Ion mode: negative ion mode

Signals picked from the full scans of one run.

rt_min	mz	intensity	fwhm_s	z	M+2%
3.78	455.098	3.4e1	6	-	-
3.80	636.120	4.4e1	2	-	-
3.81	389.126	7.4e1	5	-	-
3.81	492.109	6.0e1	7	-	-
3.81	448.063	2.8e1	3	-	-
3.81	547.163	2.2e1	4	-	-
3.81	278.077	1.5e1	4	-	-
3.81	337.149	6.2e1	2	-	-
3.82	501.080	8.2e1	4	-	-
3.82	396.169	7.4e1	3	-	-
3.82	863.134	5.8e1	4	-	-
3.82	553.175	4.9e1	3	-	-
3.82	533.038	4.9e1	5	-	-
3.82	193.050	4.6e1	6	-	-
3.82	539.037	2.9e1	2	-	-
3.83	870.157	8.6e1	3	-	-
3.83	874.164	8.1e1	3	-	-
3.83	937.309	7.9e1	3	-	-
3.83	116.928	6.1e1	5	-	-
3.83	528.029	5.1e1	6	-	-
3.83	733.262	4.3e1	4	-	-
3.83	101.027	1.9e1	3	-	-
3.83	512.986	1.3e1	5	-	-
3.84	423.086	8.6e1	2	-	-
3.84	1208.274	6.7e1	3	1	-
3.84	822.154	6.5e1	4	-	-
3.84	841.197	6.4e1	3	-	-
3.84	520.985	6.0e1	4	-	-
3.84	1182.319	5.6e1	2	-	-
3.84	1215.276	5.5e1	3	-	-
3.84	867.175	4.2e1	2	-	-
3.84	520.002	3.7e1	5	-	-
3.84	755.213	3.1e1	2	-	-
3.84	621.138	2.5e1	4	-	-
3.84	819.209	2.1e1	3	-	-
3.84	893.152	1.8e1	4	-	-
3.85	793.208	8.0e1	4	-	-
3.85	485.043	5.2e1	4	-	-
3.85	453.094	4.6e1	5	-	-
3.85	1206.297	3.3e1	3	-	-
